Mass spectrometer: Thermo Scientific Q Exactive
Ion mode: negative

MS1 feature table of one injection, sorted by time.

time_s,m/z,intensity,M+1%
341,111.045,9.5e4,-
341,275.150,8.3e4,-
341,177.077,7.8e4,-
341,215.092,7.6e4,-
341,141.056,7.0e4,-
341,124.007,6.9e4,-
341,495.281,6.4e4,-
341,389.218,6.1e4,-
341,105.038,5.8e4,-
341,161.082,5.4e4,-
341,235.974,5.4e4,-
341,148.907,5.1e4,-
341,321.192,5.0e4,-
341,459.260,4.8e4,-
341,453.234,4.6e4,-
341,201.077,4.6e4,-
341,303.181,4.6e4,-
341,166.051,4.5e4,-
341,125.061,4.5e4,-
341,261.134,4.5e4,-
341,233.103,4.5e4,-
341,213.015,4.4e4,-
341,491.286,4.4e4,-
341,204.968,4.4e4,-
341,175.061,4.3e4,-
341,142.051,4.2e4,-
341,349.187,4.1e4,-
341,139.051,4.0e4,-
341,225.113,4.0e4,-
341,195.077,4.0e4,-
341,143.035,3.8e4,-
341,167.066,3.7e4,-
341,445.244,3.7e4,-
341,333.192,3.6e4,-
341,387.203,3.6e4,-
341,234.150,3.5e4,-
341,435.260,3.3e4,-
341,312.172,3.3e4,-
341,156.067,3.2e4,-
341,118.030,3.2e4,-
341,187.061,3.0e4,-
341,149.061,2.9e4,-
342,150.002,1.7e5,-
342,297.153,6.8e4,-
342,96.970,6.3e4,-
342,253.086,6.3e4,-
342,136.040,5.9e4,-
342,144.067,5.8e4,-
342,239.060,5.3e4,-
342,403.264,5.3e4,-
342,183.005,5.2e4,-
342,122.061,4.7e4,-
342,289.027,4.3e4,-
342,158.910,3.7e4,-
342,137.072,3.2e4,-
343,137.025,8.9e4,-
343,95.025,8.7e4,-
343,179.918,8.1e4,-
343,82.041,8.0e4,-
343,112.041,6.8e4,-
343,128.045,6.7e4,-
343,376.906,4.6e4,-
343,181.135,3.9e4,-
343,297.103,3.5e4,-
343,110.036,3.5e4,-
343,125.097,3.4e4,-
343,223.028,3.3e4,-
343,279.233,3.0e4,-
343,206.942,2.9e4,-
343,126.056,1.4e5,-
343,116.935,1.2e5,-
343,314.946,1.0e5,-
343,251.097,7.2e4,-
343,243.010,5.6e4,-
343,108.046,4.7e4,-
343,110.025,4.4e4,-
343,181.917,4.0e4,-
343,297.243,3.8e4,-
343,227.202,3.6e4,-
343,131.035,3.6e4,-
343,211.134,3.3e4,-
344,186.104,1.5e5,-
344,148.907,1.5e5,-
344,202.029,7.7e4,-
344,82.030,6.1e4,-
344,122.025,5.6e4,-
344,215.838,5.0e4,-
344,242.176,3.7e4,-
344,168.030,3.5e4,-
344,83.049,3.5e4,-
344,474.883,3.4e4,-
344,146.908,3.2e5,-
344,134.866,3.1e5,-
344,94.981,3.1e5,-
344,171.958,2.5e5,-
344,114.936,2.3e5,-
344,138.020,2.1e5,-
344,145.051,1.7e5,-
344,135.045,1.6e5,-
344,219.002,1.2e5,-
344,88.040,1.2e5,-
344,109.041,1.1e5,-
344,173.956,1.1e5,-
344,182.922,9.8e4,-
344,172.958,9.5e4,-
344,195.051,8.8e4,-
344,157.872,7.4e4,-
344,88.004,6.5e4,-
344,278.929,4.8e4,-
344,96.960,4.6e4,-
344,157.871,3.6e4,-
344,196.025,3.0e4,-
344,160.949,2.9e4,-
345,136.863,2.9e5,-
345,162.940,2.9e5,-
345,158.939,2.6e5,-
345,155.874,2.4e5,-
345,251.071,2.4e5,-
345,104.021,2.1e5,-
345,74.024,2.0e5,-
345,116.929,1.8e5,-
345,174.992,1.6e5,-
345,119.976,1.5e5,-
345,159.066,9.9e4,-
345,136.862,9.4e4,-
345,84.028,8.0e4,-
345,72.009,7.6e4,-
345,135.971,6.6e4,-
345,224.803,6.0e4,-
345,99.009,5.0e4,-
345,245.043,5.0e4,-
345,87.020,4.5e4,-
345,166.015,4.3e4,-
345,166.994,4.0e4,-
345,164.042,3.8e4,-
346,156.912,1.0e5,-
346,128.035,8.9e4,-
346,376.963,7.1e4,-
346,190.016,2.2e5,-
346,418.974,1.9e5,-
346,363.203,1.5e5,-
346,278.986,1.5e5,-
346,311.169,1.4e5,-
346,157.123,1.2e5,-
346,317.161,1.1e5,-
346,95.050,1.1e5,-
346,120.017,9.9e4,-
346,357.192,6.2e4,-
347,121.031,2.3e5,-
347,130.061,1.7e5,-
347,136.991,8.0e4,-
347,463.012,2.6e5,-
347,390.001,2.5e5,-
347,615.994,1.7e5,-
347,328.984,1.3e5,-
347,82.002,1.2e5,-
348,137.991,1.9e5,-
348,157.012,1.3e5,-
348,428.022,1.9e5,-
348,553.011,1.9e5,-
349,203.032,3.2e5,-
349,387.265,2.7e5,-
349,850.524,2.9e5,-
349,727.520,2.9e5,-
349,210.000,2.7e5,-
349,645.518,2.1e5,-
349,365.032,1.9e5,-
349,632.530,1.9e5,51
349,226.027,9.8e4,-
349,171.027,9.0e4,-
350,444.984,3.1e5,-
350,986.010,2.1e5,-
350,714.430,1.0e5,-
350,675.039,9.5e4,-
350,282.975,8.9e4,-
351,619.020,3.2e5,-
351,633.548,2.7e5,-
351,809.523,2.7e5,-
351,701.023,2.4e5,-
351,140.009,2.0e5,-
351,575.997,1.9e5,-
351,715.652,1.5e5,-
351,374.006,9.5e4,-
351,703.011,9.0e4,-
351,897.499,3.1e5,-
351,932.527,2.4e5,-
351,577.549,9.0e4,-
351,125.993,8.9e4,-
352,526.987,2.0e5,-
352,867.017,1.8e5,-
352,113.993,8.6e4,-
352,973.529,8.2e4,-
352,80.925,5.8e4,-
352,880.548,1.8e5,-
352,632.520,1.6e5,-
352,714.420,8.1e4,-
352,85.595,6.6e4,-
353,768.522,2.6e5,-
353,757.543,2.3e5,-
353,686.519,2.3e5,-
353,691.187,2.1e5,-
353,82.003,2.0e5,-
353,304.964,1.5e5,-
353,128.005,1.8e5,-
354,124.002,3.1e5,-
354,510.025,1.6e5,-
354,140.749,7.7e4,-
354,141.125,2.7e5,-
354,550.613,2.3e5,-
354,140.970,1.5e5,-
354,141.178,1.5e5,-
354,141.053,1.4e5,-
355,198.975,2.0e5,-
355,140.856,2.0e5,-
355,428.022,1.9e5,-
355,140.981,1.3e5,-
356,140.989,1.7e5,-
356,493.994,7.4e4,-
356,591.025,2.9e5,-
356,610.069,2.8e5,-
356,604.014,2.6e5,-
356,141.048,2.4e5,-
356,447.035,2.2e5,-
356,226.027,1.8e5,-
356,645.518,1.7e5,-
357,140.910,3.2e5,-
357,140.986,2.6e5,-
357,822.005,2.1e5,-
357,140.987,1.9e5,-
357,141.058,1.6e5,-
357,568.010,1.3e5,-
357,125.993,5.3e4,-
357,545.015,2.8e5,-
357,82.003,2.7e5,-
357,728.021,1.8e5,-
357,137.991,1.7e5,-
357,140.799,1.6e5,-
358,141.178,2.1e5,-
358,692.072,1.8e5,-
358,143.071,1.6e5,-
358,197.043,1.3e5,-
358,862.003,1.3e5,-
358,264.016,1.4e5,-
358,199.009,1.4e5,-
358,774.075,1.2e5,-
359,658.000,2.0e5,-
359,130.060,1.9e5,-
359,739.501,1.5e5,138
359,687.021,6.4e4,-
359,903.507,5.5e4,-
359,97.027,3.8e4,-
360,615.995,2.5e5,-
360,140.009,1.3e5,-
360,171.027,1.2e5,-
360,810.022,1.2e5,-
360,222.983,4.8e4,-
360,780.000,2.5e5,-
360,697.998,2.2e5,-
360,447.067,1.4e5,-
360,627.018,1.3e5,-
360,668.977,1.1e5,-
360,944.005,1.1e5,-
360,550.622,1.1e5,-
360,223.916,4.5e4,-
361,635.014,1.0e5,-
361,417.322,2.2e5,-
361,862.505,1.0e5,-
361,251.071,1.0e5,-
361,832.982,9.8e4,-
361,851.024,8.4e4,-
361,140.749,6.7e4,-
362,459.327,3.4e5,-
362,447.035,2.2e5,-
362,709.979,1.4e5,-
362,657.497,1.0e5,-
362,873.983,1.0e5,-
362,143.076,9.3e4,-
362,698.500,9.2e4,-
362,529.070,8.8e4,-
362,140.009,8.6e4,-
362,201.057,3.3e5,-
362,390.294,1.3e5,-
362,533.991,1.2e5,-
362,750.981,1.0e5,-
362,306.199,4.0e4,-
363,844.963,7.7e4,-
363,418.325,7.6e4,-
363,791.981,4.6e4,-
363,213.150,9.0e4,-
363,163.024,8.1e4,-
363,211.059,4.8e4,-
363,88.004,3.3e4,-
363,128.045,3.0e4,-
364,137.061,1.4e5,-
364,150.002,1.1e5,-
364,627.975,8.0e4,-
364,141.285,5.5e4,-
364,461.239,3.6e4,-
365,82.003,1.7e5,-
365,468.706,1.2e5,-
365,469.358,8.9e4,-
365,239.060,8.7e4,-
365,532.983,6.7e4,-
365,120.035,3.6e4,-
365,484.040,2.2e5,-
365,421.245,1.6e5,-
365,433.244,1.1e5,-
365,140.857,9.2e4,-
365,730.049,7.1e4,-
365,122.023,7.1e4,-
365,586.973,7.0e4,-
365,382.013,6.7e4,-
365,345.192,6.4e4,-
365,125.993,5.9e4,-
365,94.972,3.7e4,-
366,328.984,2.0e5,-
366,238.031,1.6e5,-
366,537.016,1.4e5,-
366,566.043,1.2e5,-
366,283.061,1.0e5,-
366,150.056,8.5e4,-
366,648.046,8.0e4,-
366,177.092,7.2e4,-
366,110.036,6.2e4,-
366,315.145,6.2e4,-
366,535.312,5.9e4,-
366,320.034,3.3e5,-
366,307.998,2.7e5,-
366,361.187,1.4e5,-
366,365.063,1.2e5,-
366,335.171,1.1e5,-
366,357.192,9.2e4,-
366,614.986,7.9e4,-
366,180.957,7.6e4,-
366,221.155,6.7e4,-
367,265.075,3.0e5,-
367,402.037,3.0e5,-
367,225.994,2.9e5,-
367,472.004,1.7e5,-
367,241.108,9.9e4,-
367,164.072,9.0e4,-
367,277.129,8.6e4,-
367,379.234,6.8e4,-
367,181.035,6.1e4,-
367,459.260,5.8e4,-
367,139.077,5.3e4,-
367,263.097,4.6e4,-
367,401.218,4.3e4,-
367,475.255,4.3e4,-
367,363.203,2.3e5,26
367,333.156,1.8e5,-
367,437.239,1.7e5,-
367,419.229,1.4e5,-
367,321.155,1.3e5,-
367,120.017,1.3e5,-
367,375.203,1.2e5,-
367,111.045,1.0e5,-
367,346.260,9.8e4,-
367,453.234,9.8e4,-
367,460.330,9.7e4,-
367,246.042,8.7e4,-
367,449.239,8.4e4,-
367,236.971,8.3e4,-
367,377.218,7.9e4,-
367,217.108,7.6e4,-
367,493.265,7.5e4,-
367,82.003,7.4e4,-
367,303.181,7.1e4,-
367,461.276,6.9e4,-
367,554.007,6.8e4,-
367,197.049,6.7e4,-
367,319.176,6.4e4,-
367,403.234,6.4e4,-
367,142.996,6.4e4,-
367,479.286,6.4e4,-
367,417.213,6.2e4,-
367,389.218,6.1e4,-
367,511.276,6.1e4,-
367,451.255,5.9e4,-
367,194.989,5.8e4,-
367,431.228,5.5e4,-
367,261.134,4.8e4,-
367,517.301,4.6e4,-
367,166.984,4.5e4,-
367,417.249,4.4e4,-
368,259.091,2.6e5,-
368,97.066,2.4e5,-
368,379.197,2.2e5,-
368,99.045,1.8e5,-
368,317.160,1.3e5,-
368,168.066,1.1e5,-
368,477.270,1.1e5,-
368,391.198,1.0e5,-
368,215.065,9.7e4,-
368,299.150,9.3e4,-
368,352.213,9.3e4,-
368,72.009,8.8e4,-
368,335.089,8.7e4,-
368,95.050,8.3e4,-
368,495.281,8.2e4,-
